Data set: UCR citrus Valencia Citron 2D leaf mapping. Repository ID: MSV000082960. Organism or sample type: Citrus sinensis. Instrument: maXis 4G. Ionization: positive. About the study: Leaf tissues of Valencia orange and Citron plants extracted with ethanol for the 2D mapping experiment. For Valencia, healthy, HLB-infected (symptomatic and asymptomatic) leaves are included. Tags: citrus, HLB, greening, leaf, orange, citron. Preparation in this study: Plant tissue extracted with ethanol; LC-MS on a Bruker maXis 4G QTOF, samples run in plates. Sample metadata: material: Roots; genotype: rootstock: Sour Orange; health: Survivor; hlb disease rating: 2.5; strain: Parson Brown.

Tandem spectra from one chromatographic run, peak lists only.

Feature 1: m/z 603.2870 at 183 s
145.0981/10
146.0567/9
151.0713/9
160.0756/20
173.0959/14
177.0530/19
191.1142/12
207.0656/10
215.1078/9
603.2918/100

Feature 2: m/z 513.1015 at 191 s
145.0254/11
177.0530/59
199.0350/17
244.0969/9
318.0614/20
337.0513/45
348.1103/27
510.1541/17
511.1761/10
513.1022/100

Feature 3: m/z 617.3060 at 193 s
145.0468/4
147.0803/4
160.0743/12
177.0528/7
187.1178/4
205.1145/4
251.1279/6
272.1446/4
615.2952/4
617.3068/100

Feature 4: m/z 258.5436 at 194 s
105.0315/74
177.0155/44
193.0144/53
195.0770/49
197.0105/78
205.0455/57
215.0188/40
229.0489/100
243.0987/55
244.0785/41

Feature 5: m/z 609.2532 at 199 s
123.1155/4
175.0380/18
207.0640/100
208.0668/11
301.0697/13
303.0832/9
351.1046/5
369.1154/14
370.1199/4
607.1619/4

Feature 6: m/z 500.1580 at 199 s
111.0803/15
121.0994/15
181.0533/15
206.0626/100
234.0505/12
235.1689/16
252.0661/16
355.1712/13
396.1085/29
500.1537/51

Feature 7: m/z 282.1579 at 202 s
143.0359/10
158.9934/10
168.1195/8
177.1240/10
219.0166/9
245.1270/17
264.1511/8
273.1540/44
280.1438/16
282.1573/100

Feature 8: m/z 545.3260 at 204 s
127.0378/6
143.0667/7
177.0531/7
207.0614/7
233.1169/10
251.1253/5
365.2664/8
543.2135/9
543.3163/37
545.3280/100

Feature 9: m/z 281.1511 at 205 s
115.0545/19
158.0712/15
182.0527/12
182.1203/15
216.9782/13
229.0458/13
244.1111/13
257.0325/13
270.0918/13
281.1476/100

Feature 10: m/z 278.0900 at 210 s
97.0663/12
161.0084/23
177.0072/12
203.0197/28
206.0681/18
226.0685/31
235.0731/100
263.0429/15
269.0814/20
278.0884/24

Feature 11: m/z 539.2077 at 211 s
85.0278/6
288.0918/4
435.1571/10
453.1695/63
454.1738/16
536.2050/8
536.6965/6
537.1774/6
537.2604/6
539.2097/100

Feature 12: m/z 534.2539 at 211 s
125.0579/69
143.0719/57
145.1003/30
187.1104/44
205.1229/30
233.1138/50
251.1274/100
413.1796/92
449.1725/24
453.1706/54

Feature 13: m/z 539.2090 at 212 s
127.0402/12
177.0552/12
271.1309/19
288.0858/22
289.0879/12
453.1717/57
489.1643/18
536.1400/18
537.2270/18
539.2114/100

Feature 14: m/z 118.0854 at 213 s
106.9886/7
118.0844/100

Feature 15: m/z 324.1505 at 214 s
145.0509/28
177.0060/27
191.0161/21
219.0205/23
220.9941/23
292.1391/23
300.1378/24
306.1433/33
314.1301/21
315.1442/100

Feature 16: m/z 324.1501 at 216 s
109.0985/19
177.0061/18
191.0218/24
202.9904/22
243.1292/18
292.1444/30
300.1430/34
306.1432/28
314.1333/36
315.1434/100

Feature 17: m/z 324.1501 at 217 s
138.1197/18
158.9965/18
177.0020/25
208.1235/30
263.1369/20
272.1476/37
285.1128/21
300.1395/41
314.1406/43
315.1439/100

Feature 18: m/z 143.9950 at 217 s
120.0230/100
122.0156/76
127.0384/88
128.0651/57

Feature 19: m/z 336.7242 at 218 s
97.0277/69
127.0390/100
145.0502/75
147.0303/49
231.0482/78
297.0801/47
300.1249/47
312.9301/49
318.2764/53
328.0457/50

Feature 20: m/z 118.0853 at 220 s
96.9806/12
118.0857/100

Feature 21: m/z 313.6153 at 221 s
98.9747/19
149.0590/100
158.0634/16
208.0453/20
235.0985/20
269.1094/17
272.1006/18
281.0940/14
282.1229/15
301.0917/16

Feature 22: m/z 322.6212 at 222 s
95.0833/35
153.1282/38
177.0079/38
191.0249/30
199.1197/54
262.1367/37
269.0986/27
292.1407/53
314.1355/100
315.1467/38

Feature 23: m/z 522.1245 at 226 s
97.0206/4
175.1106/4
177.0555/6
231.0494/4
274.0158/4
274.0698/100
275.0745/12
502.1230/4
507.5256/6
522.1210/54

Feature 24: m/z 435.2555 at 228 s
95.0857/11
105.0317/100
163.1047/10
251.0531/19
252.0636/14
275.1132/19
279.0496/19
297.0539/28
325.1748/13
401.0793/24

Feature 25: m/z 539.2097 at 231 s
127.0364/7
273.1522/12
275.1895/5
288.0850/18
293.2092/10
393.1507/5
435.1638/7
453.1707/65
454.1729/17
539.2070/100

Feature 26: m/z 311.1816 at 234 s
97.0263/10
134.9968/12
135.1169/13
178.9866/11
191.0242/15
221.0814/11
260.9682/12
299.0882/11
301.1302/12
311.1799/100

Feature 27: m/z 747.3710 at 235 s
374.6714/12
376.1412/12
383.6762/100
384.1754/41
384.6734/9
704.3696/11
720.3666/12
722.3889/30
732.3592/21
747.3737/44

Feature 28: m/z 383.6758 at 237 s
197.0948/3
204.1008/3
221.0508/3
256.1164/3
293.1212/3
360.6737/3
374.6708/11
375.1757/10
376.6760/2
383.6757/100

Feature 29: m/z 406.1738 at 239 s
165.0905/100
260.1518/35
273.1454/30
282.1476/31
363.1796/23
381.1825/24
388.1739/50
397.1675/94
397.6687/28
406.1714/57

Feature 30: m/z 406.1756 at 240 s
127.0359/14
145.0475/14
165.0903/100
273.1381/20
274.1123/16
321.1248/18
363.1863/26
389.1754/14
397.1686/14
397.6729/15

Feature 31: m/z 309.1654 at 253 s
155.1071/16
177.0099/14
191.0222/18
233.0078/14
261.1495/18
275.1990/33
286.0999/15
303.1110/25
307.1546/33
309.1640/100

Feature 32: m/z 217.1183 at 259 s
98.1036/8
138.1310/8
162.1268/7
174.9722/12
179.0433/7
180.1484/22
189.1579/9
194.1161/12
198.1540/17
217.1208/100

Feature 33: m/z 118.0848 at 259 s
96.5159/12
118.0864/100

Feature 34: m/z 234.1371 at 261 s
81.0680/64
83.0821/39
93.0716/40
95.0833/72
137.1332/48
161.1327/87
162.1349/41
179.1418/100
197.1528/53
198.1547/58

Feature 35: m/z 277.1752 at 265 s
187.0622/5
211.0312/5
216.9389/8
218.0198/6
221.0394/6
226.0278/20
234.9509/16
236.2303/6
252.9601/14
277.1759/100

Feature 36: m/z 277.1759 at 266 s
165.1638/8
177.0095/9
212.0316/8
233.9490/8
234.9510/40
252.9503/9
254.0866/10
257.9612/11
275.1631/10
277.1784/100

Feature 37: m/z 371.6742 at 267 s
326.6605/4
327.6522/10
328.1491/4
335.6667/3
340.6567/8
341.1597/4
349.6619/14
350.1605/6
362.6685/4
371.6754/100

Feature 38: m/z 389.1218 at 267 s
115.0767/25
154.0234/24
282.2839/24
321.1558/34
329.6567/46
330.1628/40
359.0762/100
364.6888/25
369.1980/28
374.1031/35

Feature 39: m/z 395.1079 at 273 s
123.0912/5
177.0501/11
256.0147/5
265.0015/5
274.1458/5
344.1451/5
365.0607/5
366.0692/6
381.0936/5
395.1111/100

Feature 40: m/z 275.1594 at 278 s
166.0382/7
194.9413/7
198.1123/8
198.9570/8
203.0261/7
234.9516/33
241.0704/6
257.9639/15
259.0948/7
275.1596/100

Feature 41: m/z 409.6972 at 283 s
130.0633/5
133.0997/2
246.1183/2
260.0093/2
266.1290/2
288.1512/2
355.6567/2
371.1562/3
373.1060/2
409.6960/100

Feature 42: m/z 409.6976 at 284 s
130.0635/12
324.6654/3
341.1628/3
344.1781/3
345.6722/3
373.8506/3
374.1691/4
378.1778/3
395.6976/3
409.6984/100

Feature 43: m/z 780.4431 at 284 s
159.0895/7
256.1434/16
284.1396/22
397.2176/24
398.2270/6
468.2599/8
526.2784/6
667.3538/9
709.4068/8
780.4436/100

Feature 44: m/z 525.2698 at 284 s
121.0999/14
133.0986/14
149.1339/6
159.1128/4
175.1495/9
259.2060/44
277.2137/100
278.2209/13
279.2184/7
410.1982/7

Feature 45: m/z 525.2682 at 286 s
133.1008/16
135.0791/7
137.0973/9
151.1150/6
277.2139/100
278.2136/8
317.1916/7
409.6990/15
486.9355/6
525.2740/11

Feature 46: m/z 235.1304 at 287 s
126.0231/13
157.0981/10
178.9359/8
202.9538/10
208.0023/11
212.0898/12
213.9628/10
221.0987/12
231.0447/10
235.1281/100

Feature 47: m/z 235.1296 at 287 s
117.9930/8
173.0101/8
186.0924/8
201.9459/12
203.0556/11
207.0694/8
222.1061/9
229.9350/10
229.9906/13
235.1276/100

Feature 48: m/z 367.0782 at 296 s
109.1015/8
127.0322/8
131.0021/8
291.1894/7
324.9602/8
331.0669/7
361.1104/7
364.9927/7
365.0973/88
367.0810/100

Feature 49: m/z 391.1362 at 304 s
151.0730/28
165.0490/7
223.0231/11
253.0694/100
254.0745/18
331.0797/7
349.1408/7
359.0677/9
389.1238/20
391.1343/82

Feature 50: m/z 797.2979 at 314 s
395.0727/6
395.1659/100
396.1689/17
425.1193/22
426.1217/4

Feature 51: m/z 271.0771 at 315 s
202.9950/12
204.0184/16
228.0312/13
233.0396/100
241.0480/17
242.0434/53
251.0352/21
252.0570/31
257.0689/14
261.0696/15

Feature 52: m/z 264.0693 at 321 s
211.0125/37
226.0368/72
233.0251/50
234.0433/42
234.2106/37
235.0301/92
244.0284/100
245.0502/76
250.0575/92
253.0682/43

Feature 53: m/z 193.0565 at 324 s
116.9331/14
135.0444/21
143.0317/14
154.9611/17
161.0392/17
167.0668/13
170.0418/100
179.0499/55
191.0517/18
193.0562/58

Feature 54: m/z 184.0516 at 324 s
84.9586/16
139.0555/14
141.9582/20
152.0323/13
159.9662/14
160.9856/11
161.0388/38
170.0400/100
179.0445/48
182.0484/44

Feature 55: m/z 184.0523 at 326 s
124.0397/30
133.9963/28
152.0310/46
154.0262/31
161.0349/71
170.0210/30
170.0396/100
173.0511/32
179.0438/57
182.0497/37

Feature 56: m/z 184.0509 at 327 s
143.0236/23
152.0271/28
156.1340/15
159.9662/16
161.0369/61
170.0397/100
173.0378/11
179.0449/49
182.0489/13
184.0524/18

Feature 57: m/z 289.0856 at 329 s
229.0816/16
248.0549/8
251.0649/12
257.0662/18
266.0694/66
267.0709/9
275.0735/100
276.0790/7
278.0783/10
285.0390/9

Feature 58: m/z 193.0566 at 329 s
129.0713/19
152.0277/29
160.0147/16
161.0350/100
170.0402/65
178.1390/11
179.0430/66
183.0822/22
184.0548/14
193.0537/24

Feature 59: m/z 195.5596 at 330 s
143.0229/10
152.0302/17
155.0855/8
161.0349/74
170.0398/100
174.9708/8
179.0446/42
182.0473/9
184.0513/7
193.0579/28

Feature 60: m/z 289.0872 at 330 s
121.0836/10
170.0408/13
175.0381/9
229.0798/25
251.0687/16
257.0636/18
265.1086/9
266.0705/100
275.0735/94
278.0759/16

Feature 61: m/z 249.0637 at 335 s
152.9852/39
176.0226/45
197.0307/100
219.0407/75
228.0502/47
229.0281/59
229.0515/41
230.0451/55
235.0502/49
238.0546/62

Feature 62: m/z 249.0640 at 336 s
188.0264/55
196.0075/39
197.0282/100
210.0414/45
219.0355/33
226.0547/29
229.0235/31
230.0444/71
235.0566/70
238.0576/89

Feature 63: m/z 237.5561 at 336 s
181.2224/23
183.9516/34
196.0347/28
197.0287/44
219.0361/69
220.0328/24
226.0482/100
229.0223/28
230.0473/60
235.0547/63

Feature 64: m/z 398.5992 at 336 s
298.0831/6
315.0854/10
343.0804/30
359.1123/38
360.1169/6
363.0646/9
372.0677/41
387.0925/100
388.0984/12
396.0948/9

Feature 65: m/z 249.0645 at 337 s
138.0063/50
188.0208/90
210.0326/70
219.0381/100
226.0459/95
228.0478/50
229.0246/74
237.0594/42
238.0564/90
247.0648/71

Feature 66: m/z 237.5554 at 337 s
147.0126/34
170.0305/21
184.9841/24
188.0238/42
197.0282/93
211.0278/30
219.0391/65
226.0498/21
230.0459/58
235.0517/100

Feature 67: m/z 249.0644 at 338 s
121.9835/31
204.0531/41
204.1319/35
207.0221/50
218.0339/47
227.0326/47
229.0297/46
234.0460/100
238.0613/52
243.0502/73

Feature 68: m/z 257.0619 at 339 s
218.0338/84
220.0336/49
226.0517/57
227.0347/77
229.0467/61
230.0552/55
239.0410/52
243.0481/97
244.0612/83
252.9518/100

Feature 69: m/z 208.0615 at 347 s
84.9579/34
126.9892/31
162.0044/31
170.0201/28
176.0445/31
185.0232/27
185.0441/82
186.1042/20
191.0898/20
194.0538/100

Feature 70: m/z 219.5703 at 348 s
105.0683/41
145.1017/50
146.9622/40
161.1307/100
173.0485/36
173.1311/39
192.1804/47
201.1636/61
207.0415/60
208.0644/40

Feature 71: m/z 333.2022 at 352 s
149.0569/30
152.9542/6
249.1521/7
260.9297/6
272.0895/7
296.9174/8
302.1996/7
304.0018/8
304.8887/6
333.2012/100

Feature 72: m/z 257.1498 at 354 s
109.1058/19
204.1064/13
205.0455/24
227.0615/14
229.0488/42
230.0566/25
234.9354/18
252.9417/16
253.9229/15
257.1494/100

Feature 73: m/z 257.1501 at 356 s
185.0513/8
188.9775/10
202.0287/11
229.0459/19
230.0538/16
234.9420/9
236.9417/10
239.9405/8
252.9468/16
257.1476/100

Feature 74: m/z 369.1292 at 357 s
124.1105/12
163.0735/12
292.3620/13
292.9066/10
312.7950/14
332.8657/10
336.9074/11
347.7193/10
360.8678/11
369.1335/100

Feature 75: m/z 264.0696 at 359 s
189.0259/29
217.0221/38
226.0294/100
234.0477/26
235.0352/34
241.0518/26
244.0257/33
250.0560/23
253.0616/30
264.0730/20

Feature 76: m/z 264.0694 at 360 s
212.0327/22
226.0292/100
234.0473/15
235.0340/48
241.0519/26
242.0433/18
244.0322/35
245.0513/20
250.0609/16
253.0638/33

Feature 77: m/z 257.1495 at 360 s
205.0470/22
213.0493/12
229.0415/17
234.0457/47
235.0316/15
236.0358/11
241.0591/10
252.9537/10
253.0715/14
257.1484/100

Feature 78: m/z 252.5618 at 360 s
155.0172/15
180.0137/13
203.0277/34
217.0234/16
226.0288/86
234.0400/26
235.0360/100
241.0512/43
245.0496/30
250.0606/21

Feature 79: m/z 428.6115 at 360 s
359.0811/7
360.0764/4
373.0895/6
387.0531/6
389.1224/20
395.0694/10
402.0823/12
417.0998/100
418.1062/8
426.1077/10

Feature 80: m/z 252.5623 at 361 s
203.0291/61
209.1797/23
217.0180/18
226.0300/100
235.0361/56
241.0544/46
241.2090/25
245.0482/70
246.9812/22
250.0627/50

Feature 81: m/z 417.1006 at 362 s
119.0844/54
135.0775/39
291.0782/11
359.8690/12
368.8779/14
370.7957/10
389.0767/18
409.1144/27
415.2108/16
417.1021/100

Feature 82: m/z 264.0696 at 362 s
211.0264/44
226.0290/78
235.0345/81
241.0495/100
241.1702/31
241.9344/35
244.0317/83
250.0574/50
253.0652/76
264.0719/40

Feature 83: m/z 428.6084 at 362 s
173.0230/14
205.8858/15
341.0587/18
359.0702/20
373.0946/16
387.0501/15
389.1252/15
393.0923/15
396.0598/19
417.1042/100

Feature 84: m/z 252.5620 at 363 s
155.0132/23
217.0119/47
217.0342/31
226.0337/100
226.2136/24
232.9289/25
234.9381/31
235.0351/78
241.0373/28
245.0493/59

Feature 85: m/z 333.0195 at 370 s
149.0558/15
189.0210/7
216.8864/8
234.9604/7
264.0942/11
299.0267/9
306.9558/8
331.1004/8
331.2123/8
333.0226/100

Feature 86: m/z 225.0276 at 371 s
140.0389/32
141.0124/100
168.0340/33
200.9721/34
203.1331/34
210.0098/31
212.0168/97
214.0274/70
223.0101/44
225.0310/31

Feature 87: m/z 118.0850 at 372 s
83.9578/11
118.0845/100

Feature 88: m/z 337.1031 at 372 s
128.0635/14
200.9651/13
290.1978/10
298.9034/15
312.9196/19
313.0606/11
314.9180/14
330.8296/11
335.2196/16
337.1013/100

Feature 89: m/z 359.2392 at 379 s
136.9953/19
228.9400/15
247.0321/25
262.9218/19
277.1384/17
282.8526/17
308.9081/14
310.0438/15
325.0458/15
359.2393/100

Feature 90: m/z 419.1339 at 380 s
266.9958/11
300.9259/11
332.8992/12
350.9045/12
359.8679/11
370.8864/12
373.1611/11
389.0930/41
389.3702/12
419.1354/100

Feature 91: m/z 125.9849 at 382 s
84.9601/100
102.9721/6

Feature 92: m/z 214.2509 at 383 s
84.9592/15
85.0994/13
120.0435/6
162.0042/19
177.1207/8
193.0580/8
196.1227/7
197.1530/9
200.1136/7
214.2539/100

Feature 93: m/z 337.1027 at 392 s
141.9956/54
169.1195/50
193.0833/50
269.8948/52
270.3409/50
271.1173/57
276.9171/66
297.8972/100
310.9077/80
313.9189/48

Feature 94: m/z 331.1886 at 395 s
103.9862/7
149.0581/13
227.0682/7
245.0882/10
255.8930/6
286.9211/8
302.9359/6
317.9152/6
319.8914/7
331.1852/100

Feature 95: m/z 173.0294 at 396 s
74.9270/9
84.9587/13
90.9018/8
122.0190/19
132.0021/16
137.0556/9
148.0172/14
150.0126/100
152.9856/24
162.0045/10

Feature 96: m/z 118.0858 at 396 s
76.9311/8
96.9904/8
118.0836/100

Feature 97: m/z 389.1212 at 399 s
139.1092/14
197.0101/15
304.8996/18
308.9064/26
331.0816/25
341.0630/14
341.1495/14
359.0737/22
377.9472/18
389.1222/100

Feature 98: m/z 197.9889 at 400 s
106.9934/14
139.0356/10
156.9594/9
156.9772/9
163.9978/11
174.9723/100
175.9704/8
176.0034/12
176.0389/10
194.9740/10

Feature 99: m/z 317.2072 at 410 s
94.9798/9
133.0924/10
149.0613/26
188.9759/9
258.9093/17
259.0932/10
261.8859/9
267.9132/10
285.0688/8
317.2065/100

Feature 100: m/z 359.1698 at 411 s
185.0272/10
192.0419/10
264.9088/10
277.1360/12
278.1455/12
311.0568/25
332.3751/10
338.8857/15
352.9857/11
359.1690/100

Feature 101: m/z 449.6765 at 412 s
76.0394/8
84.0434/22
130.0484/48
145.0594/5
177.0293/9
273.1077/6
385.1591/10
441.1638/6
445.2043/7
449.6780/100

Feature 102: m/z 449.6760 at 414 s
76.0413/11
84.0424/25
130.0473/44
131.0531/14
185.0399/12
228.0010/11
277.1260/12
418.6762/12
441.1582/25
449.6797/100

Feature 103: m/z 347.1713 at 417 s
95.0869/16
124.9900/15
273.1893/16
279.0421/12
297.8976/16
311.0630/27
345.0891/14
345.1201/13
345.1645/14
347.1661/100

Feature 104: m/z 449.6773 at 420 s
84.0479/14
121.0924/12
130.0502/38
314.8536/13
329.2001/21
386.8458/14
397.9980/12
404.3270/16
441.1617/20
449.6780/100

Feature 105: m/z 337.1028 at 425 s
195.0131/7
209.0640/7
221.0135/12
291.1648/8
292.9642/7
297.9182/7
306.1030/7
308.9060/11
321.8884/7
337.1020/100

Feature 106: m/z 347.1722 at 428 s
149.0148/5
156.0347/10
217.0277/3
275.1498/3
284.0931/3
311.0631/3
323.2249/3
331.1774/2
345.0911/2
347.1706/100

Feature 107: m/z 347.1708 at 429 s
125.0201/6
156.0322/14
184.9289/5
203.1163/5
212.0289/8
275.1514/8
293.0584/7
326.7095/5
344.9959/5
347.1714/100

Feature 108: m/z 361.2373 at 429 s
195.9713/7
233.8911/7
259.9188/7
289.0924/7
326.9091/7
329.0152/7
330.8883/10
359.1089/15
359.2136/34
361.2351/100

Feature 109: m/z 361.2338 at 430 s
290.9063/6
300.9767/5
317.0813/8
325.0883/8
326.0352/5
338.9055/7
343.2536/6
359.0999/7
359.2158/27
361.2345/100

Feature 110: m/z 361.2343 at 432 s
213.9224/22
253.9118/14
257.1321/16
303.8744/17
314.9155/14
318.9244/14
330.8908/23
338.8958/22
359.1872/14
361.2294/100

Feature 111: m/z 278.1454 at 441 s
131.0015/13
135.0928/15
149.0119/33
150.0123/14
156.0338/24
167.0228/22
229.9883/12
256.0023/15
274.1377/13
278.1416/100

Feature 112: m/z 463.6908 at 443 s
84.0420/14
130.0496/50
177.0340/22
282.1120/22
296.1178/13
335.2551/14
369.8835/14
455.1823/14
459.2155/33
463.6898/100

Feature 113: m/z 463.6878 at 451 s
130.0494/32
155.0115/13
183.0391/31
335.2528/53
336.2551/15
384.8510/13
399.3694/14
426.1658/16
460.2226/15
463.6898/100

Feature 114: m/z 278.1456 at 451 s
84.9601/4
131.0022/9
149.0092/6
156.0348/12
167.0207/6
196.0827/4
198.9569/5
211.0717/5
221.0300/7
278.1456/100

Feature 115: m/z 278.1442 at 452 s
95.0831/17
110.0095/11
147.0338/11
156.0381/14
168.9856/10
170.9312/11
229.9943/12
233.0197/11
263.2309/11
278.1431/100

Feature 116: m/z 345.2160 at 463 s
120.9647/12
179.1831/12
233.0870/30
243.9314/12
250.9635/9
270.9354/8
285.0239/9
287.1184/10
312.9251/9
345.2178/100

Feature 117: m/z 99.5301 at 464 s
87.1357/38
88.0218/100
97.0292/83

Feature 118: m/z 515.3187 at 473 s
203.0455/7
241.9669/10
340.2932/10
369.8679/6
376.9404/8
445.9854/6
451.8171/7
476.8315/7
480.8314/7
515.3179/100
